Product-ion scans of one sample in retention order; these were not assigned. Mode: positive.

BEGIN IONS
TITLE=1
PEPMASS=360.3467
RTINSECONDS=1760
343.3623 999
360.3453 527
115.0969 365
305.2019 245
342.3575 185
278.3201 176
290.2899 161
194.1937 111
264.2398 110
205.0714 108
304.2191 104
277.1618 95
191.0683 94
275.1084 84
151.0941 71
248.2794 65
123.0563 62
315.2947 60
250.1639 59
85.0842 59
236.1459 55
262.2887 50
319.1554 47
206.2409 45
198.2361 43
END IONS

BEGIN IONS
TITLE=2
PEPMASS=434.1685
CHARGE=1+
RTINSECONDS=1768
385.1162 999
237.0034 274
417.2648 250
416.4886 113
END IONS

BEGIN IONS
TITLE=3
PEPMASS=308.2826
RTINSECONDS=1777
291.2217 999
290.2172 403
273.2652 234
251.2227 90
252.1980 64
249.1157 64
238.2838 55
231.0489 54
165.1607 54
179.1481 51
263.1605 49
209.1692 48
81.0564 46
109.0344 44
184.2140 41
END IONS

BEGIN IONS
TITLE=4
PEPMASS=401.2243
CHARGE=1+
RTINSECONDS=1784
345.1641 999
383.2649 395
346.1548 178
311.3086 52
384.3455 47
END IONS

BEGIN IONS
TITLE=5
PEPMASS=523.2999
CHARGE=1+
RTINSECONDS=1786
401.2215 999
325.1341 412
116.9526 158
221.1056 115
193.0287 84
505.5970 81
309.1865 64
463.3767 41
END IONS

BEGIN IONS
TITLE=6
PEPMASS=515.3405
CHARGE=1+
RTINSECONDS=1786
459.2664 999
441.2551 612
403.2033 599
347.1412 286
385.1928 158
128.9535 112
410.6606 67
395.3496 66
301.8430 62
111.1317 61
387.0926 61
465.1893 59
130.9845 57
110.8890 54
277.8130 53
302.8376 53
278.8148 51
END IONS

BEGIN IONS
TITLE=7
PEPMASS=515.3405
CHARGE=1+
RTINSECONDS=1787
459.3524 999
441.2516 248
497.3491 198
498.3030 125
417.2845 46
END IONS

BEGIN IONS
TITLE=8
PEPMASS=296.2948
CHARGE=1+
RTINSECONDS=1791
279.2132 999
261.2267 389
278.2655 125
212.2419 100
226.2104 83
198.1421 76
170.1406 66
184.0667 63
240.2039 60
111.0264 54
277.3222 47
97.0996 40
END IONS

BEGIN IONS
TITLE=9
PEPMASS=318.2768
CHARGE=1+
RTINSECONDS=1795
318.2736 999
301.1700 567
300.3028 437
135.0276 184
263.1317 181
175.0750 105
283.2370 91
204.1906 80
164.9762 70
282.2781 65
177.0568 65
203.1201 62
191.1947 60
215.1699 58
233.1156 53
163.1491 53
205.2520 53
136.0703 52
157.1131 51
258.2779 47
219.1655 45
217.1828 43
245.2235 40
127.0114 38
276.1753 35
259.1017 34
123.0570 34
146.0594 30
273.1450 30
272.2852 30
254.2333 29
274.0850 29
73.0982 28
98.1125 27
231.2785 26
125.1485 25
END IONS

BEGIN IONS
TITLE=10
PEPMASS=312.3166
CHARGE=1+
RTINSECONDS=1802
295.2963 999
277.2769 493
294.3133 103
276.2801 61
275.2672 53
END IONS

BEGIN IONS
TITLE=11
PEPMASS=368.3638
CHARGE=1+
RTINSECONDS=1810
340.3449 999
350.2960 355
341.2861 161
351.2442 98
323.3565 70
332.3745 41
326.4029 41
END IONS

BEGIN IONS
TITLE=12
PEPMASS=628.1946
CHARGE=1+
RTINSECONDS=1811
371.1193 999
611.4168 594
610.4530 589
223.0753 477
341.3966 378
593.3090 364
445.1788 359
569.3799 298
592.6500 207
620.1048 161
355.1047 158
543.2933 153
541.4644 145
419.3982 111
565.4744 110
554.3711 108
397.3376 103
568.3941 100
540.5145 98
609.6645 97
221.1195 97
241.0558 96
618.4965 85
389.1285 79
344.1748 77
225.0029 69
282.2462 68
477.5178 66
271.2174 64
584.3582 62
570.3940 62
369.4109 62
243.2047 61
266.0378 59
358.4058 58
544.2360 54
END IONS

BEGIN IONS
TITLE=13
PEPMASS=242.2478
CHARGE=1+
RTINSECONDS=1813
224.1324 999
225.1709 934
207.1583 309
172.9276 189
206.2653 184
196.1379 134
88.1054 112
143.8546 111
100.0062 106
226.1387 91
135.0091 77
156.1365 73
83.0070 69
210.2519 62
169.1725 60
141.0193 58
124.1655 56
116.1554 56
208.0418 53
186.0888 49
153.0083 48
END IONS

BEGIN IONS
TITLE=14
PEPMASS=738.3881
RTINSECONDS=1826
738.3882 999
695.3495 701
548.2535 150
533.2470 110
546.2492 60
184.0743 59
229.0986 58
505.2134 55
694.3534 46
532.2416 39
213.1242 30
END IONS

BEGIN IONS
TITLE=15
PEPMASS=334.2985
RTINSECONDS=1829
317.2755 999
316.3435 415
299.2703 199
196.1932 72
165.1554 68
210.1176 66
206.2179 64
182.1845 61
163.1206 59
168.0531 54
234.2196 54
194.1095 53
278.8712 50
252.2213 50
222.1927 50
226.0314 48
247.2372 46
205.1505 42
302.2683 42
END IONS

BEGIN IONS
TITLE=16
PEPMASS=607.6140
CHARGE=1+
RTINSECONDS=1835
323.2262 999
184.0736 288
341.2368 265
185.0764 48
END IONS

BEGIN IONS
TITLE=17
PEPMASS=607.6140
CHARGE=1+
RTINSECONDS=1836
323.1643 999
298.2368 662
551.3519 92
184.0263 86
590.4702 78
341.1713 72
549.4639 60
589.4222 59
324.1585 48
310.2765 46
END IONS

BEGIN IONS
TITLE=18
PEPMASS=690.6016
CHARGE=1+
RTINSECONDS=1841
672.5305 999
673.5179 614
630.6999 389
381.1541 316
184.1406 308
655.4643 271
632.6173 264
385.1141 252
384.3534 243
405.4398 232
631.8439 225
681.8185 207
406.3201 204
603.6061 192
629.5826 171
549.6081 169
616.3651 167
349.2792 165
614.4966 153
633.3893 151
421.1745 147
383.2405 143
579.3448 123
467.3140 122
578.4020 122
270.2350 110
592.5660 109
591.5695 106
449.4106 106
423.1602 101
331.1258 98
600.6541 98
658.5430 97
644.7589 89
372.4391 88
388.0729 86
END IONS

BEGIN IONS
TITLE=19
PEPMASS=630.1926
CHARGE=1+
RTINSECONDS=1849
543.3442 999
484.2064 381
168.8209 376
126.8982 375
211.1010 370
98.1256 362
248.2604 352
376.9840 343
603.4216 342
272.7715 326
181.9062 321
218.9718 312
END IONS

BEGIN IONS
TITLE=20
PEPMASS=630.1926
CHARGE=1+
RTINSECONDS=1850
612.5708 999
613.6107 863
570.3723 630
611.9152 581
373.1290 477
543.2510 405
594.9482 311
586.5273 248
571.5177 245
517.3374 243
447.1443 242
357.1328 232
572.3163 227
525.5080 223
595.5583 211
622.0869 204
346.3826 190
489.5903 175
530.5032 170
342.3514 161
474.4330 141
391.1112 138
420.4270 136
371.1935 133
184.0781 132
225.1264 126
568.5854 124
329.1522 122
221.1602 120
386.2487 120
207.9724 118
566.3952 117
593.4935 114
567.4033 112
196.1021 111
503.7545 111
END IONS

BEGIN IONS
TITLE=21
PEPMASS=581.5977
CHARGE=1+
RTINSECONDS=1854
298.2820 999
525.2906 363
284.2633 192
526.3363 128
564.5275 124
563.5468 106
469.4331 91
520.4141 71
521.4337 62
565.5258 41
END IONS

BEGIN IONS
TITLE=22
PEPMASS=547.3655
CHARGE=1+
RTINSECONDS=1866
529.3956 999
530.4608 669
487.3865 387
511.4017 155
489.4445 154
538.6007 149
443.3701 137
461.3435 99
539.3777 92
503.4495 89
515.3268 87
501.3291 65
277.1038 63
448.5053 60
473.3966 56
459.2956 54
372.7754 54
267.0984 51
164.8824 50
428.3445 50
307.1203 50
314.2917 49
407.6863 49
510.3124 47
415.4052 45
320.2501 40
486.4026 40
431.3436 40
END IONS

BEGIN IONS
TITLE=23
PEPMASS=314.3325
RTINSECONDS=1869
296.2569 999
297.1753 581
278.3185 98
279.2268 66
171.1364 61
239.2126 59
163.0501 46
END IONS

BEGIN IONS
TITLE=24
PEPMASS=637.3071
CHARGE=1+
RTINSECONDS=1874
581.2430 999
525.1807 393
330.2462 355
329.2427 269
393.0864 174
637.3049 124
331.2489 93
337.0240 66
469.1181 41
END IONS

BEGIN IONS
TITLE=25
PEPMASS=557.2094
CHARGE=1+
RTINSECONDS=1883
540.2354 999
539.5784 256
183.0711 133
340.0281 126
538.6304 72
472.2654 47
END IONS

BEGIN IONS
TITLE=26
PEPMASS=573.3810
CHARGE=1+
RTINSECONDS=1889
555.5439 999
515.4797 729
556.5880 510
510.2202 214
564.7432 207
416.4475 183
531.3007 178
511.2834 166
487.8778 164
237.1496 163
543.3842 157
529.3578 145
295.1005 142
488.7165 139
536.5240 134
459.4773 133
514.5287 127
475.4599 125
559.8248 122
502.3200 120
289.0174 119
527.5677 118
311.1265 117
513.6848 117
378.3759 114
530.2758 113
516.5802 106
267.2527 104
286.3342 99
440.4283 98
497.5240 95
477.5618 93
538.6067 92
284.2383 92
397.1700 90
489.4496 89
END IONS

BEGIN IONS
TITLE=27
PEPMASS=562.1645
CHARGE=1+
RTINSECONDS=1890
544.3723 999
517.3770 564
361.3353 510
421.4888 337
516.3323 305
543.3967 251
362.2208 138
501.3545 132
545.4444 118
502.4192 114
504.3637 103
505.1942 97
499.4952 96
527.4421 69
473.4195 66
554.3228 52
503.3233 50
529.5833 49
477.0766 47
472.4460 40
END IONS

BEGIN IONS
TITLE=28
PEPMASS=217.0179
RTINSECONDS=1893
173.1083 999
199.0683 663
155.0204 661
157.1004 528
175.1261 258
158.0093 224
200.0413 113
147.1295 95
189.2270 76
190.1111 68
115.0116 61
111.0252 53
85.0897 50
176.0643 47
END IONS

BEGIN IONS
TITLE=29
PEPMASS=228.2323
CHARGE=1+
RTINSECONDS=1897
211.2116 999
210.1897 939
193.1481 643
102.1261 335
116.0962 319
168.0465 233
128.1131 207
169.0945 184
88.0692 180
170.1005 178
175.1141 173
192.2244 169
97.1249 149
191.1950 95
196.1260 90
186.0976 77
142.0947 72
200.2021 61
155.1714 61
154.1058 42
END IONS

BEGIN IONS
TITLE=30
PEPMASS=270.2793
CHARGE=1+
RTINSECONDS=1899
253.1840 999
252.1468 785
235.2307 254
207.1575 196
243.1357 88
212.2141 81
142.0206 78
87.9747 77
210.1723 76
225.0284 72
164.1632 70
192.2213 69
85.0533 67
197.0386 66
213.1208 58
211.2350 55
215.1670 52
224.1259 50
230.0143 50
234.2841 45
185.1107 43
157.0869 40
217.1844 40
END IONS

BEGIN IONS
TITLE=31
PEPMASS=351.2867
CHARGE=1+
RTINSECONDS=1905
333.2557 999
315.2673 239
334.2199 224
316.3731 143
123.0909 133
193.0128 124
293.2923 96
291.2828 96
151.1905 90
179.1412 84
95.1308 83
109.1414 78
277.2284 73
281.2681 71
249.3009 69
183.0373 69
165.2058 67
295.2233 67
319.3645 67
305.3172 66
288.3612 64
251.1642 60
149.1470 57
287.2156 53
189.1856 52
323.3665 51
266.1028 51
309.3864 51
199.0640 50
245.1868 46
181.1273 42
207.1059 42
137.0429 41
END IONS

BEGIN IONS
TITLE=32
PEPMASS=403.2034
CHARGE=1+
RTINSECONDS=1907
347.1544 999
385.3479 159
348.2228 90
384.4650 46
END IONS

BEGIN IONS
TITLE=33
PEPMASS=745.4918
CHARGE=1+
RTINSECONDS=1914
219.1748 999
184.0737 715
193.1017 370
117.0698 218
745.4871 134
309.2776 104
128.9535 83
185.0773 77
504.2917 75
275.7504 73
179.2206 71
478.3321 70
458.4966 66
330.1828 66
107.9860 65
681.0470 62
END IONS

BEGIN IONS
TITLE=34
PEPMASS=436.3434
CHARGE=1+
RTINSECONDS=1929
149.0235 999
436.3457 895
128.9537 147
98.9840 113
167.0335 111
171.1484 97
154.1225 94
183.8987 53
413.8936 50
123.1198 50
205.0634 49
123.1230 49
330.1588 48
145.9739 48
END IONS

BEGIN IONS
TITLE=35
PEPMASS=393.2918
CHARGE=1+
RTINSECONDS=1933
281.0936 999
148.9252 863
149.9057 715
280.0994 662
150.9037 475
375.3468 393
376.2750 383
113.0513 351
335.3062 240
263.1574 201
114.1039 197
279.2072 162
71.0731 132
166.9996 117
168.0049 114
168.9692 111
262.1534 99
72.1018 72
115.0900 63
137.0729 42
357.2969 42
END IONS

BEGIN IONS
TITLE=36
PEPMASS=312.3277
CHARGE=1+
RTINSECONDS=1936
240.1669 999
258.2196 354
295.2751 330
239.1795 239
294.2505 182
256.3011 155
277.2583 148
238.2746 77
222.2462 70
257.1935 58
137.1315 52
95.0603 49
227.0517 49
110.0195 45
138.0715 41
END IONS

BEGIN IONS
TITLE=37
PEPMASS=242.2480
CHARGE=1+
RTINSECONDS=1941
225.1379 999
224.2135 961
207.2246 261
88.0970 254
158.1470 138
206.1424 126
215.0235 124
118.0195 103
139.1218 93
199.9748 91
158.9412 89
167.0028 80
128.0632 78
97.1346 76
200.8300 73
134.1140 73
110.0858 63
111.0843 62
130.0438 58
140.0926 52
186.0282 46
184.8753 45
126.1188 43
143.0453 40
END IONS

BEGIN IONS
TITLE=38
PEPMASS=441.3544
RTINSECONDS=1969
423.4162 999
385.3016 110
424.4268 84
END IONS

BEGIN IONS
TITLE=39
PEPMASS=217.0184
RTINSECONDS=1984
199.1014 999
173.0181 680
155.0073 324
157.0637 307
161.1526 127
119.0950 93
175.1938 78
158.1618 76
133.0716 74
111.0309 67
80.9941 65
129.0220 59
174.1661 57
129.8650 54
134.9996 53
147.0194 49
62.0048 47
109.0254 45
114.0067 45
200.1415 44
175.9131 43
END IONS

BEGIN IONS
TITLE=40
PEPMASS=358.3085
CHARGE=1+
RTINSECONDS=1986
358.3085 999
340.3568 122
296.3322 79
215.1416 38
314.2785 22
167.0338 21
350.2109 20
105.8969 17
END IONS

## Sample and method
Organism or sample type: Homo sapiens
Acquired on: LTQ Orbitrap Velos
Study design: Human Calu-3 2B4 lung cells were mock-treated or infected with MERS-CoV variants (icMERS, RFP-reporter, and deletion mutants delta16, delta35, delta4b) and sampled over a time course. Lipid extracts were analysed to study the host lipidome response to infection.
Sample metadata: method: lipidomics, positive mode; treatment: mock infection; time: 18 hours; material: Calu-3 2B4 cells
Project: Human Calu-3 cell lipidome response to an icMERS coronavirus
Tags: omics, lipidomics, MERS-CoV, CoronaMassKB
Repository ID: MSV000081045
